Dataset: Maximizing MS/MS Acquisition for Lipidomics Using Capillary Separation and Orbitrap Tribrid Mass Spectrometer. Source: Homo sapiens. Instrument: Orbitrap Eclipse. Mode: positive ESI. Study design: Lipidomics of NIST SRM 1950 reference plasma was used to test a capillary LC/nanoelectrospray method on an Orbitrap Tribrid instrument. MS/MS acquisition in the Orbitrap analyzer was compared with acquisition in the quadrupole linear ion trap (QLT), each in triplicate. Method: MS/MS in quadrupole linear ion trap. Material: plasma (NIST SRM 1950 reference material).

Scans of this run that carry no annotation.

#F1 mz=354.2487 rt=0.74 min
  335.841[13]
  309.833[16]
  158.950[20]
  103.083[31]
  101.072[24]
  99.990[18]
  99.076[15]
  88.025[16]
  86.978[100]
  58.979[70]

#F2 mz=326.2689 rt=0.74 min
  249.223[14]
  183.019[59]
  121.050[17]
  88.957[23]
  88.098[21]
  85.034[14]
  82.976[19]
  70.998[32]
  58.957[100]
  56.988[54]

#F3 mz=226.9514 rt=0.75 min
  209.046[5]
  123.024[2]
  121.027[3]
  83.055[56]
  72.988[25]
  54.917[100]

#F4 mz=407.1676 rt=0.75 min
  389.172[69]
  371.994[48]
  362.298[52]
  358.975[85]
  344.106[60]
  318.999[65]
  293.040[47]
  228.227[100]
  226.272[62]
  137.076[74]

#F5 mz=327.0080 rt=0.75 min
  310.215[6]
  250.974[7]
  243.866[6]
  239.123[100]
  234.001[14]
  225.065[53]
  221.048[96]
  153.086[8]
  98.938[31]
  56.943[6]

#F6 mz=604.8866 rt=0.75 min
  547.544[22]
  508.233[29]
  481.949[100]
  481.498[68]
  474.826[25]
  425.709[28]
  405.150[26]
  390.129[20]
  346.199[21]
  269.193[30]

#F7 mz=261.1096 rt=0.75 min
  261.106[100]
  243.087[44]
  219.011[58]
  215.124[45]
  191.035[37]
  159.998[53]
  159.046[53]
  149.006[79]
  106.935[40]
  56.957[44]

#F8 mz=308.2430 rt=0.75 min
  213.947[18]
  143.096[12]
  129.021[9]
  122.061[20]
  121.040[19]
  115.084[12]
  101.129[100]
  97.070[15]
  58.976[54]
  56.960[53]

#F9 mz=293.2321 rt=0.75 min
  275.209[5]
  219.031[7]
  150.993[7]
  148.942[12]
  134.976[7]
  123.022[7]
  109.102[7]
  100.950[100]
  97.123[8]
  56.938[9]

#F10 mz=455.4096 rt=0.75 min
  436.991[16]
  343.169[20]
  306.082[17]
  300.933[19]
  283.823[17]
  267.165[16]
  231.181[100]
  218.834[16]
  100.020[18]
  56.960[23]

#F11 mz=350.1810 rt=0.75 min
  331.916[32]
  227.036[51]
  209.177[59]
  191.119[22]
  170.871[52]
  148.026[24]
  147.084[100]
  113.006[23]
  99.109[58]
  56.945[30]

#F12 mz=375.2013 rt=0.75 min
  357.035[22]
  333.157[19]
  303.101[16]
  294.963[17]
  286.815[25]
  98.879[100]
  93.008[31]
  90.916[41]
  73.108[16]
  71.051[27]

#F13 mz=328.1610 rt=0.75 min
  240.005[10]
  238.998[5]
  222.012[12]
  221.019[2]
  187.213[3]
  177.009[3]
  175.060[13]
  98.925[100]

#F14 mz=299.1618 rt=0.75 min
  284.953[30]
  282.949[79]
  281.229[100]
  280.815[83]
  253.100[27]
  227.211[26]
  94.994[24]
  83.074[26]
  56.946[34]
  54.911[28]

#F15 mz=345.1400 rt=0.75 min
  300.102[19]
  299.752[15]
  289.085[16]
  223.208[29]
  221.965[31]
  164.044[19]
  123.007[19]
  108.021[48]
  98.973[100]
  86.993[19]

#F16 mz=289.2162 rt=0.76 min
  229.070[33]
  173.177[18]
  161.093[22]
  148.058[13]
  135.054[16]
  99.059[100]
  95.101[15]
  68.973[16]
  56.918[18]
  54.935[27]

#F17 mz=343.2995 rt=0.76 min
  219.938[36]
  202.011[24]
  163.069[100]
  123.148[19]
  115.068[18]
  105.000[63]
  90.981[23]
  74.985[20]
  72.997[32]
  56.938[22]

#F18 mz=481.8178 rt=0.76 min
  463.855[25]
  425.790[100]
  408.134[27]
  407.669[64]
  373.892[24]
  369.159[20]
  364.082[22]
  347.899[20]
  302.048[22]
  65.074[19]

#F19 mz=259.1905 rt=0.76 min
  214.991[70]
  213.095[63]
  174.910[27]
  166.878[36]
  158.954[100]
  156.996[25]
  128.967[32]
  111.104[24]
  100.941[27]
  99.016[24]

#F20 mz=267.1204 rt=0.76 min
  248.998[100]
  231.114[36]
  121.091[38]
  111.105[38]
  109.037[42]
  99.006[57]
  95.020[75]
  84.925[81]
  71.055[39]
  56.973[82]

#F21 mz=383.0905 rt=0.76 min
  341.233[24]
  340.397[19]
  327.026[50]
  262.829[21]
  260.004[20]
  242.042[100]
  234.064[40]
  216.036[50]
  164.894[43]
  109.146[18]

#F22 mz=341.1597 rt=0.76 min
  325.909[31]
  100.059[50]
  99.037[100]
  92.046[23]
  91.072[81]
  84.972[9]
  75.100[8]
  72.982[72]
  56.942[14]
  54.971[15]

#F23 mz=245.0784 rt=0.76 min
  221.969[64]
  217.245[28]
  216.926[31]
  204.046[64]
  162.967[100]
  160.931[83]
  145.009[64]
  99.090[55]
  84.078[32]
  54.974[57]

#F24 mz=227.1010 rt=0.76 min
  209.090[4]
  121.031[2]
  83.068[51]
  72.974[19]
  54.952[100]

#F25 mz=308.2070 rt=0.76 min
  291.102[17]
  247.273[12]
  213.954[21]
  129.030[24]
  122.065[46]
  121.106[36]
  101.086[100]
  90.990[12]
  88.922[12]
  58.990[50]

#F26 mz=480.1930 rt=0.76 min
  373.250[74]
  299.049[39]
  242.104[33]
  240.884[42]
  229.253[26]
  227.087[32]
  224.998[100]
  222.046[32]
  167.124[30]
  151.019[35]

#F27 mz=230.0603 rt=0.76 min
  212.089[53]
  147.872[36]
  115.037[37]
  113.971[33]
  109.121[30]
  108.070[48]
  101.026[73]
  100.023[100]
  84.989[34]
  54.912[53]

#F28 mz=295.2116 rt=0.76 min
  227.023[16]
  225.064[100]
  91.064[22]
  72.986[21]
  56.939[3]

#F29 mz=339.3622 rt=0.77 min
  321.053[29]
  247.103[23]
  171.038[24]
  122.954[35]
  96.966[30]
  85.045[45]
  83.074[38]
  70.966[49]
  69.002[51]
  57.025[100]

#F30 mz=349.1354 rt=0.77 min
  289.189[6]
  275.081[3]
  270.985[16]
  262.932[3]
  246.823[5]
  228.977[100]
  148.969[10]
  146.978[18]
  85.028[4]
  58.921[4]

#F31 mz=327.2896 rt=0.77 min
  251.246[9]
  250.875[18]
  232.991[57]
  229.069[12]
  228.008[10]
  174.990[10]
  171.023[8]
  153.005[28]
  152.148[9]
  98.999[100]

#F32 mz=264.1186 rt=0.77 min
  236.052[47]
  221.886[100]
  204.151[26]
  193.928[25]
  162.836[27]
  160.944[23]
  151.855[23]
  109.025[24]
  107.143[43]
  56.896[38]

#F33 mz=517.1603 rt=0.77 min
  449.253[9]
  354.854[16]
  340.947[10]
  239.023[100]
  225.109[60]
  221.038[57]
  201.899[10]
  167.017[9]
  149.009[17]
  72.997[21]

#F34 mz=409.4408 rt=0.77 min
  349.179[4]
  338.083[3]
  289.296[3]
  271.012[79]
  246.964[4]
  230.851[3]
  229.037[100]
  192.875[4]
  84.992[3]
  70.950[3]

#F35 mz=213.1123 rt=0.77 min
  185.998[12]
  157.927[17]
  140.911[58]
  95.009[100]
  88.056[21]
  76.894[27]
  72.026[11]
  69.969[12]
  69.074[12]
  56.934[26]

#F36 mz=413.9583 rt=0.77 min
  396.929[63]
  386.122[49]
  361.182[100]
  345.875[49]
  308.703[55]
  296.275[47]
  291.243[55]
  135.059[38]
  73.966[60]
  56.959[47]

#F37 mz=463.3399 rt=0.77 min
  430.218[34]
  359.995[100]
  358.943[29]
  341.996[20]
  340.899[5]
  166.981[10]
  149.989[7]
  148.988[6]
  91.003[14]
  72.951[8]

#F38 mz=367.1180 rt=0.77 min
  276.180[5]
  245.066[9]
  244.084[5]
  226.271[5]
  175.111[4]
  159.187[3]
  141.963[8]
  100.996[100]
  86.946[8]
  58.987[13]

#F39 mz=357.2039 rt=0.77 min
  287.011[100]
  286.148[13]
  284.960[26]
  283.256[24]
  270.876[21]
  91.962[11]
  91.038[57]
  74.905[25]
  73.893[14]
  72.962[77]

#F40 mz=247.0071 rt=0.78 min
  231.068[20]
  193.055[100]
  161.089[87]
  133.077[19]
  121.087[16]
  118.007[58]
  109.016[21]
  95.032[22]
  58.922[27]
  57.014[32]

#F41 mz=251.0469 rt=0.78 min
  235.192[100]
  228.872[14]
  195.925[35]
  190.904[10]
  149.055[23]
  100.924[29]
  99.059[21]
  60.053[36]
  58.951[77]
  56.939[32]

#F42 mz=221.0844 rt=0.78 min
  209.000[8]
  205.066[5]
  177.071[7]
  149.022[100]
  107.007[4]
  93.055[13]
  91.067[24]
  74.981[10]
  73.074[32]
  56.988[4]

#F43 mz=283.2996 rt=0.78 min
  142.038[100]
  54.911[12]

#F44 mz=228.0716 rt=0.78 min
  200.032[16]
  95.024[26]
  88.025[23]
  84.058[38]
  83.038[53]
  73.010[19]
  59.892[25]
  56.966[12]
  55.968[31]
  54.973[100]

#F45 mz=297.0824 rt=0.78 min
  283.920[19]
  228.015[100]
  226.912[66]
  225.992[31]
  99.028[28]
  91.074[14]
  74.977[13]
  73.052[33]
  57.040[20]
  54.980[15]

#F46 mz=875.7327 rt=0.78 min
  762.320[12]
  710.786[12]
  698.777[16]
  676.798[17]
  669.065[14]
  628.540[17]
  598.470[15]
  450.268[100]
  449.316[68]
  90.924[17]

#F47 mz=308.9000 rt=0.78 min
  290.873[6]
  200.941[3]
  197.109[3]
  139.104[6]
  123.036[13]
  121.044[8]
  117.126[6]
  90.930[4]
  58.966[100]
  56.972[8]

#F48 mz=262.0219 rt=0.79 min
  226.129[15]
  220.170[26]
  189.922[24]
  160.071[61]
  145.005[22]
  134.972[28]
  99.027[100]
  97.078[36]
  81.922[15]
  70.980[25]

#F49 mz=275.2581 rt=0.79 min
  257.187[100]
  247.182[27]
  191.178[27]
  187.109[38]
  173.129[30]
  149.089[31]
  133.150[33]
  109.092[33]
  82.999[46]
  57.005[59]

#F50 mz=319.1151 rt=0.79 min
  302.090[41]
  277.907[19]
  267.033[18]
  243.138[20]
  225.923[17]
  215.826[19]
  196.811[17]
  186.792[19]
  120.962[26]
  99.035[100]

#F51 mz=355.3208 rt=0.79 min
  284.952[100]
  268.878[13]
  95.033[2]
  91.036[70]
  85.077[3]
  75.001[3]
  73.001[69]
  56.959[3]
  54.926[2]

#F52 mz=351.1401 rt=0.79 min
  332.994[24]
  291.227[12]
  277.311[16]
  241.255[14]
  228.089[76]
  149.020[16]
  121.156[22]
  101.089[100]
  97.036[13]
  59.084[12]

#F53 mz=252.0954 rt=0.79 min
  235.124[51]
  224.196[15]
  196.025[27]
  153.915[11]
  149.896[29]
  138.177[11]
  98.989[11]
  59.958[30]
  59.068[100]
  56.986[40]

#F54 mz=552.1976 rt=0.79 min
  371.085[68]
  301.082[42]
  297.005[40]
  241.105[78]
  240.074[44]
  239.026[100]
  227.084[42]
  225.060[50]
  223.030[53]
  221.033[61]

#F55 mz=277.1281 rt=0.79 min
  249.111[13]
  235.164[100]
  221.002[21]
  193.128[13]
  179.103[12]
  171.178[19]
  159.103[29]
  156.914[35]
  133.012[13]
  81.091[11]

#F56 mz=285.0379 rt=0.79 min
  270.939[19]
  269.307[19]
  213.079[22]
  162.007[21]
  160.982[16]
  111.100[40]
  99.012[100]
  69.023[38]
  62.901[15]
  56.996[21]

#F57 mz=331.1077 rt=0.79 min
  313.153[7]
  241.084[4]
  228.944[8]
  214.941[4]
  176.970[6]
  148.953[7]
  108.101[28]
  98.992[100]
  91.012[7]
  55.059[6]

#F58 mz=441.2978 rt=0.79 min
  353.141[50]
  334.881[8]
  301.182[10]
  296.123[8]
  184.787[14]
  117.147[8]
  102.141[7]
  100.051[39]
  98.972[100]
  59.017[30]

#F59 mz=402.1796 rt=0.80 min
  300.067[20]
  296.099[49]
  239.876[19]
  239.075[30]
  225.959[50]
  225.053[39]
  222.162[24]
  221.103[17]
  99.990[35]
  99.066[100]

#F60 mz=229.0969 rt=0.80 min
  151.032[2]
  115.139[6]
  114.082[9]
  108.088[12]
  100.098[100]
  97.046[2]
  95.125[3]
  73.059[3]
  69.028[13]
  54.920[4]

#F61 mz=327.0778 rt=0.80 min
  239.001[100]
  238.134[10]
  234.028[8]
  224.967[46]
  221.076[79]
  162.101[7]
  98.909[30]
  91.064[7]
  72.922[11]
  56.908[7]

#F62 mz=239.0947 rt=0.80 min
  222.053[100]
  212.269[16]
  194.968[14]
  158.052[25]
  104.953[30]
  91.992[16]
  90.917[58]
  88.972[23]
  72.933[45]
  54.993[15]

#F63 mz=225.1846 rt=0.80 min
  209.009[6]
  146.965[7]
  109.086[3]
  105.045[35]
  99.049[3]
  95.056[3]
  80.996[39]
  79.007[11]
  69.004[5]
  54.949[100]

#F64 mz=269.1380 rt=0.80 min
  158.078[24]
  152.159[5]
  100.098[50]
  99.087[100]
  88.015[11]
  85.122[6]
  71.013[17]
  57.022[35]
  55.997[12]
  54.937[40]

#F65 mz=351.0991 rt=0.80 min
  333.160[9]
  255.892[6]
  246.095[7]
  228.114[53]
  154.985[6]
  123.017[9]
  101.017[100]
  64.995[7]
  59.011[18]
  56.903[10]

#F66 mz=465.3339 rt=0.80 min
  443.746[30]
  433.037[35]
  363.008[100]
  362.443[40]
  361.913[40]
  361.085[38]
  225.820[48]
  222.972[35]
  179.071[35]
  135.059[32]

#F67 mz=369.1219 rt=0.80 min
  355.909[36]
  301.986[29]
  285.967[100]
  285.029[42]
  147.050[40]
  129.027[82]
  111.001[79]
  101.096[41]
  91.081[61]
  72.970[56]

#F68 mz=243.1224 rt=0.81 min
  215.161[31]
  161.144[26]
  158.999[27]
  147.069[32]
  122.951[32]
  112.954[100]
  97.016[32]
  94.985[38]
  81.029[26]
  57.041[34]

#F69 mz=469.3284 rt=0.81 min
  469.329[100]
  451.365[9]
  406.852[10]
  370.069[9]
  333.094[9]
  329.309[14]
  210.046[19]
  183.936[12]
  142.990[11]
  142.009[20]

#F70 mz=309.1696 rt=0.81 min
  213.096[2]
  187.104[2]
  122.922[11]
  117.054[7]
  101.043[3]
  94.993[3]
  92.960[3]
  83.010[3]
  58.925[100]
  56.907[9]

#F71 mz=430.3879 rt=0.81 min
  360.353[68]
  359.940[100]
  359.428[30]
  206.249[27]
  203.947[26]
  203.016[37]
  148.962[26]
  99.000[35]
  90.973[32]
  72.987[44]

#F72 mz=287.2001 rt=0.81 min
  271.007[23]
  269.023[23]
  161.930[27]
  111.082[57]
  99.015[100]
  80.935[23]
  72.988[18]
  68.996[53]
  62.924[21]
  54.926[25]

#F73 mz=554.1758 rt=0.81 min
  373.252[33]
  370.978[32]
  355.092[26]
  354.757[30]
  297.110[33]
  285.012[34]
  241.044[57]
  240.107[26]
  226.972[36]
  223.030[100]

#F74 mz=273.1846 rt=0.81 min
  254.162[63]
  230.110[42]
  172.957[42]
  153.054[69]
  141.972[56]
  96.898[63]
  96.123[41]
  69.936[49]
  69.017[66]
  56.950[100]

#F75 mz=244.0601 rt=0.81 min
  226.111[6]
  216.046[13]
  159.862[31]
  157.914[8]
  131.901[7]
  111.998[10]
  84.982[8]
  83.113[100]
  72.944[28]
  54.973[79]

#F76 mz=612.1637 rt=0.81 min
  357.053[100]
  356.072[36]
  355.069[62]
  300.953[23]
  299.057[22]
  287.028[13]
  285.240[15]
  239.976[11]
  239.130[22]
  72.998[12]

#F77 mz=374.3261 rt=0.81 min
  357.937[96]
  356.106[41]
  303.259[32]
  301.798[28]
  287.876[100]
  286.969[41]
  239.231[38]
  213.105[72]
  74.043[28]
  73.035[66]

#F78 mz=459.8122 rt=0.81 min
  439.720[34]
  299.961[73]
  299.087[52]
  240.124[55]
  239.077[79]
  226.031[93]
  224.961[100]
  221.143[66]
  167.020[39]
  148.926[74]

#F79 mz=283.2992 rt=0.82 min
  143.073[100]
  141.976[98]
  89.070[23]
  88.094[52]
  55.932[5]
  54.935[16]

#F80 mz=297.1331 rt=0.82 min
  229.043[15]
  227.026[100]
  225.997[20]
  225.082[48]
  93.051[12]
  91.106[26]
  81.063[22]
  73.047[24]
  56.890[12]
  55.007[37]

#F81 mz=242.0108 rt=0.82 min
  216.093[49]
  215.749[23]
  213.895[28]
  175.905[34]
  159.911[43]
  157.973[100]
  126.074[33]
  114.120[18]
  109.064[17]
  86.067[95]

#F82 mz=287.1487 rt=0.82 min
  269.021[14]
  161.925[13]
  161.046[15]
  158.888[13]
  116.945[13]
  111.024[42]
  98.996[100]
  81.047[15]
  69.038[26]
  54.951[25]

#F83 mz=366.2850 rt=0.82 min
  349.123[10]
  320.084[13]
  157.104[20]
  128.965[10]
  115.044[20]
  111.023[15]
  100.964[52]
  88.045[12]
  58.928[52]
  56.958[100]

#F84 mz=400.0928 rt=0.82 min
  300.048[29]
  259.040[93]
  212.934[31]
  200.134[30]
  128.914[38]
  111.983[26]
  111.015[100]
  102.115[28]
  100.956[30]
  56.961[29]

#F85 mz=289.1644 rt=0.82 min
  271.054[19]
  229.085[10]
  163.005[12]
  161.053[11]
  148.131[25]
  125.002[12]
  107.042[16]
  99.024[100]
  80.947[11]
  57.042[23]

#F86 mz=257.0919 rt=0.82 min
  238.833[34]
  172.987[46]
  142.043[40]
  135.991[87]
  107.940[100]
  95.101[29]
  83.030[32]
  71.040[68]
  68.977[40]
  56.956[77]

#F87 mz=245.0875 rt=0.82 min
  222.078[52]
  217.082[30]
  204.162[40]
  203.827[61]
  163.016[100]
  160.991[66]
  144.992[63]
  98.995[55]
  84.109[46]
  83.106[43]

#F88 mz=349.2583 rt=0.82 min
  228.896[11]
  184.997[10]
  148.900[25]
  147.098[100]
  109.124[11]
  100.061[10]
  99.023[28]
  95.094[12]
  85.114[13]
  56.956[61]

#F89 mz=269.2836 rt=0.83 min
  99.063[100]
  83.010[3]
  81.070[3]
  71.081[2]
  68.948[3]
  56.972[4]
  54.966[27]

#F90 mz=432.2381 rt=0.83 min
  415.240[11]
  414.101[62]
  373.259[9]
  362.170[26]
  361.783[10]
  361.234[12]
  134.968[20]
  119.081[100]
  98.958[31]
  90.989[26]

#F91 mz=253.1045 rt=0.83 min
  253.105[85]
  197.133[75]
  140.934[74]
  123.067[21]
  98.999[100]
  97.106[27]
  95.025[36]
  81.024[19]
  68.956[20]
  57.021[58]

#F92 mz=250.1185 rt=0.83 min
  232.080[100]
  226.934[28]
  204.043[40]
  193.882[21]
  159.979[22]
  105.018[21]
  101.076[72]
  81.062[30]
  79.013[30]
  56.915[43]

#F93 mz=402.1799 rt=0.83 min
  297.971[85]
  297.221[55]
  242.032[63]
  241.076[65]
  227.995[80]
  227.002[100]
  226.045[82]
  224.060[55]
  223.062[61]
  90.998[38]

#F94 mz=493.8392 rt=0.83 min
  476.085[100]
  475.491[56]
  465.942[55]
  447.734[60]
  435.906[53]
  410.390[49]
  409.250[54]
  408.178[52]
  393.772[46]
  269.076[47]

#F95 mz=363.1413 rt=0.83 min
  346.080[6]
  335.104[3]
  251.021[14]
  148.966[100]
  136.989[3]
  135.176[3]
  129.009[3]
  123.163[6]
  90.912[4]
  56.947[40]

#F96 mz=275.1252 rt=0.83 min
  257.243[100]
  214.882[56]
  198.973[64]
  177.087[84]
  160.966[66]
  149.067[59]
  121.141[80]
  107.116[81]
  95.080[65]
  56.955[72]

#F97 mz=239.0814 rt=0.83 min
  221.077[100]
  123.069[11]
  109.110[15]
  104.985[27]
  95.062[13]
  89.047[25]
  83.089[8]
  80.970[10]
  73.012[38]
  56.977[25]

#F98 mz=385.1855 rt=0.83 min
  300.022[28]
  296.061[29]
  240.021[42]
  238.984[32]
  226.050[100]
  225.088[79]
  222.129[42]
  221.011[30]
  167.028[28]
  90.942[28]

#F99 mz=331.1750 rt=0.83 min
  315.053[9]
  195.175[9]
  183.125[10]
  149.005[100]
  113.904[8]
  112.951[10]
  109.068[21]
  107.948[12]
  99.027[32]
  56.941[10]

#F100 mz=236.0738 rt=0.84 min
  218.962[100]
  180.054[24]
  179.101[7]
  140.992[46]
  105.013[9]
  103.939[9]
  95.026[50]
  57.971[13]
  56.923[35]
  55.902[7]
